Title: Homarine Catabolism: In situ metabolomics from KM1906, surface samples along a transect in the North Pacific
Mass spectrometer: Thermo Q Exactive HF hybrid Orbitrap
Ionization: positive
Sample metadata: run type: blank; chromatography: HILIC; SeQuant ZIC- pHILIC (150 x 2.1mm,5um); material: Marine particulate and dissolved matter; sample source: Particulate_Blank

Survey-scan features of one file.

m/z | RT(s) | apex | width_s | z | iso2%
123.103 | 451 | 3.2e5 | 19 | - | -
126.105 | 451 | 1.5e5 | 20 | - | -
119.090 | 454 | 1.3e5 | 35 | - | -
100.113 | 457 | 1.1e5 | 226 | - | -
112.062 | 464 | 1.9e5 | 12 | - | -
227.980 | 464 | 1.7e5 | 25 | - | -
225.983 | 464 | 1.4e5 | 27 | - | -
88.076 | 465 | 5.3e5 | 170 | - | -
75.056 | 468 | 2.1e5 | 117 | - | -
83.061 | 469 | 8.6e5 | 187 | - | -
70.066 | 469 | 2.3e5 | 323 | - | -
139.143 | 471 | 3.9e5 | 23 | 1 | -
125.071 | 471 | 2.1e5 | 197 | - | -
354.051 | 471 | 1.9e5 | 416 | - | -
141.074 | 473 | 6.0e5 | 10 | - | -
97.085 | 473 | 2.2e5 | 9 | - | -
142.080 | 473 | 1.8e5 | 10 | - | -
393.166 | 473 | 1.2e5 | 10 | - | -
118.065 | 474 | 9.9e5 | 57 | - | -
114.092 | 474 | 5.2e5 | 105 | - | -
82.014 | 474 | 4.3e5 | 66 | - | -
190.107 | 482 | 6.5e5 | 162 | - | -
62.061 | 483 | 5.7e5 | 43 | - | -
86.061 | 484 | 3.4e5 | 173 | - | -
139.050 | 490 | 4.4e5 | 27 | 1 | -
115.123 | 490 | 2.4e5 | 167 | 1 | -
171.113 | 491 | 1.1e6 | 251 | 1 | -
123.085 | 492 | 1.7e5 | 17 | - | -
122.081 | 494 | 4.0e6 | 16 | - | -
104.071 | 495 | 2.8e6 | 273 | - | -
141.074 | 495 | 5.2e5 | 5 | - | -
139.123 | 495 | 3.3e5 | 95 | - | -
142.080 | 495 | 1.6e5 | 6 | - | -
97.084 | 495 | 1.4e5 | 5 | - | -
62.061 | 502 | 6.2e5 | 15 | - | -
127.073 | 505 | 1.2e5 | 158 | - | -
155.054 | 505 | 1.9e7 | 18 | 1 | -
181.031 | 505 | 4.7e5 | 53 | - | -
183.029 | 505 | 1.4e5 | 52 | - | -
331.083 | 505 | 1.3e5 | 12 | - | -
258.118 | 505 | 1.2e5 | 15 | - | -
177.036 | 506 | 1.6e6 | 18 | 1 | -
113.108 | 506 | 6.2e5 | 51 | - | -
124.087 | 506 | 5.6e5 | 115 | - | -
200.112 | 506 | 5.5e5 | 18 | 1 | -
156.052 | 506 | 2.2e5 | 17 | - | -
154.057 | 507 | 4.0e5 | 18 | - | -
122.007 | 507 | 2.5e5 | 77 | - | -
138.028 | 507 | 2.1e5 | 20 | - | -
154.051 | 507 | 1.5e5 | 18 | - | -
185.076 | 507 | 1.1e5 | 19 | - | -
126.137 | 510 | 1.4e6 | 18 | 1 | -
80.132 | 511 | 5.9e5 | 18 | 1 | -
225.021 | 511 | 1.3e5 | 49 | - | -
141.074 | 512 | 4.7e5 | 16 | - | -
106.087 | 512 | 2.5e5 | 36 | - | -
142.080 | 512 | 1.5e5 | 9 | - | -
125.130 | 512 | 1.2e5 | 18 | - | -
100.025 | 513 | 3.9e5 | 87 | - | -
160.181 | 515 | 1.3e5 | 53 | - | -
111.092 | 515 | 3.4e5 | 83 | - | -
121.032 | 515 | 1.3e5 | 14 | - | -
75.056 | 522 | 2.4e5 | 61 | - | -
82.538 | 528 | 1.5e5 | 117 | - | -
338.342 | 532 | 1.1e6 | 714 | 1 | 4
141.074 | 532 | 3.2e5 | 7 | - | -
141.007 | 535 | 7.6e5 | 35 | - | -
212.095 | 536 | 4.0e6 | 268 | - | -
143.004 | 536 | 3.2e5 | 35 | 1 | 13
122.109 | 536 | 2.9e5 | 4 | - | -
115.958 | 536 | 1.8e5 | 21 | - | -
268.014 | 537 | 5.7e5 | 58 | - | -
223.977 | 537 | 2.0e5 | 60 | - | -
711.070 | 538 | 3.9e5 | 13 | 1 | 108
156.984 | 538 | 3.6e5 | 23 | 1 | -
198.011 | 538 | 2.7e5 | 24 | - | -
183.034 | 538 | 1.6e5 | 34 | - | -
200.008 | 538 | 1.2e5 | 21 | - | -
250.988 | 539 | 8.8e6 | 415 | 1 | -
265.004 | 539 | 5.8e5 | 590 | 1 | -
715.065 | 539 | 3.4e5 | 12 | 1 | 61
159.017 | 539 | 2.4e5 | 34 | - | -
709.073 | 539 | 1.9e5 | 12 | - | -
198.004 | 539 | 1.3e5 | 19 | - | -
170.994 | 539 | 1.4e5 | 18 | 1 | 78
194.010 | 540 | 5.8e5 | 21 | 1 | 91
152.983 | 540 | 3.6e5 | 19 | 1 | 78
292.014 | 541 | 2.4e5 | 57 | - | -
158.981 | 541 | 1.3e5 | 23 | - | -
161.014 | 541 | 1.1e5 | 32 | - | -
213.099 | 543 | 2.8e5 | 255 | - | -
289.930 | 543 | 1.3e5 | 22 | - | -
182.033 | 544 | 1.4e6 | 34 | - | -
142.080 | 544 | 1.3e5 | 5 | - | -
184.030 | 545 | 6.7e5 | 34 | - | -
224.128 | 545 | 1.1e5 | 19 | - | -
116.071 | 547 | 2.5e5 | 18 | - | -
76.103 | 550 | 1.4e5 | 13 | - | -
123.115 | 550 | 6.6e6 | 16 | 1 | -
122.109 | 550 | 1.5e6 | 16 | - | -
121.102 | 550 | 3.7e5 | 17 | - | -
373.095 | 550 | 2.4e5 | 14 | - | -
198.997 | 550 | 1.2e5 | 40 | - | -
77.110 | 551 | 5.9e5 | 15 | 1 | -
75.056 | 552 | 2.5e5 | 27 | - | -
86.061 | 553 | 3.5e5 | 18 | - | -
194.118 | 553 | 2.8e5 | 135 | - | -
353.936 | 554 | 2.1e5 | 22 | - | -
75.100 | 556 | 1.8e5 | 342 | - | -
113.108 | 560 | 5.0e5 | 23 | - | -
169.072 | 561 | 6.4e5 | 20 | - | -
146.980 | 561 | 2.9e5 | 416 | - | -
341.104 | 564 | 2.3e5 | 117 | - | -
144.982 | 566 | 6.8e5 | 415 | - | -
141.074 | 566 | 4.1e5 | 4 | 1 | -
181.012 | 566 | 1.7e5 | 5 | - | -
97.085 | 566 | 1.2e5 | 4 | - | -
142.080 | 566 | 1.1e5 | 5 | - | -
123.115 | 568 | 1.6e5 | 5 | - | -
112.062 | 571 | 2.8e5 | 12 | - | -
354.051 | 574 | 1.4e5 | 97 | - | -
118.065 | 576 | 1.1e6 | 143 | - | -
181.011 | 580 | 1.7e5 | 32 | - | -
135.048 | 582 | 3.8e5 | 5 | - | -
259.148 | 583 | 1.1e5 | 36 | - | -
75.056 | 584 | 2.8e5 | 32 | - | -
105.074 | 586 | 1.4e5 | 94 | - | -
113.108 | 591 | 4.1e5 | 87 | - | -
73.077 | 591 | 1.1e5 | 35 | - | -
135.048 | 592 | 1.1e6 | 14 | 1 | 7
114.092 | 592 | 5.6e5 | 49 | - | -
95.044 | 601 | 3.6e5 | 180 | - | -
114.092 | 604 | 5.0e5 | 48 | - | -
130.047 | 605 | 3.1e5 | 17 | - | -
106.087 | 605 | 1.3e5 | 143 | - | -
92.037 | 606 | 7.8e5 | 125 | - | -
147.100 | 616 | 2.8e5 | 57 | - | -
73.532 | 616 | 1.2e5 | 86 | - | -
112.062 | 617 | 2.0e5 | 11 | - | -
102.022 | 618 | 1.5e5 | 80 | - | -
141.074 | 619 | 2.3e5 | 8 | - | -
60.058 | 619 | 1.1e5 | 24 | - | -
72.081 | 621 | 2.4e5 | 142 | - | -
165.133 | 624 | 7.4e5 | 62 | - | -
101.026 | 624 | 1.1e5 | 5 | - | -
148.106 | 624 | 3.4e6 | 63 | - | -
309.041 | 627 | 7.9e5 | 264 | 1 | -
149.109 | 628 | 3.9e5 | 60 | - | -
382.130 | 628 | 1.4e5 | 162 | - | -
354.099 | 628 | 1.1e5 | 95 | - | -
312.041 | 629 | 1.4e5 | 129 | - | -
141.074 | 631 | 1.9e5 | 10 | - | -
93.074 | 637 | 5.9e5 | 4 | - | -
197.096 | 648 | 2.3e5 | 16 | 1 | -
141.074 | 648 | 1.7e5 | 11 | - | -
160.181 | 648 | 1.4e5 | 168 | - | -
83.061 | 649 | 7.6e5 | 19 | - | -
122.007 | 649 | 3.7e5 | 120 | - | -
93.074 | 650 | 2.5e6 | 17 | 1 | -
88.076 | 650 | 3.6e5 | 14 | - | -
157.074 | 652 | 3.5e6 | 29 | 1 | -
111.069 | 652 | 1.2e6 | 27 | - | -
156.077 | 652 | 1.3e5 | 30 | - | -
73.532 | 652 | 1.1e5 | 13 | - | -
132.077 | 652 | 1.1e5 | 138 | - | -
83.061 | 654 | 7.1e5 | 9 | - | -
60.058 | 656 | 1.3e5 | 28 | - | -
88.076 | 658 | 3.3e5 | 6 | - | -
227.148 | 658 | 1.5e5 | 36 | - | -
82.538 | 660 | 2.6e5 | 109 | - | -
88.076 | 662 | 3.4e5 | 6 | - | -
259.008 | 664 | 1.6e5 | 244 | - | -
147.076 | 664 | 1.5e5 | 17 | - | -
278.995 | 664 | 1.1e5 | 20 | - | -
88.076 | 672 | 3.2e5 | 7 | - | -
95.044 | 677 | 4.3e5 | 28 | - | -
111.069 | 678 | 1.8e5 | 6 | - | -
88.076 | 680 | 3.1e5 | 8 | - | -
112.062 | 685 | 1.8e5 | 8 | - | -
111.069 | 685 | 1.4e5 | 7 | - | -
368.099 | 686 | 1.3e5 | 293 | - | -
353.056 | 692 | 1.0e6 | 35 | - | -
122.547 | 693 | 1.2e5 | 66 | - | -
88.076 | 694 | 3.3e5 | 14 | - | -
62.061 | 695 | 8.0e5 | 163 | - | -
83.061 | 695 | 6.9e5 | 53 | - | -
60.058 | 695 | 1.5e5 | 21 | - | -
114.092 | 695 | 5.4e5 | 61 | - | -
416.052 | 695 | 1.1e5 | 35 | 1 | -
165.064 | 695 | 1.1e5 | 32 | - | -
337.153 | 696 | 1.6e5 | 15 | - | -
133.059 | 696 | 1.2e5 | 15 | - | -
371.187 | 698 | 2.1e5 | 15 | - | -
372.190 | 699 | 1.5e6 | 15 | - | -
377.146 | 699 | 5.7e5 | 14 | - | -
151.070 | 699 | 1.2e5 | 14 | - | -
377.133 | 700 | 3.0e5 | 15 | 1 | -
141.074 | 701 | 1.4e5 | 18 | - | -
60.058 | 701 | 1.3e5 | 5 | - | -
88.076 | 703 | 3.3e5 | 24 | - | -
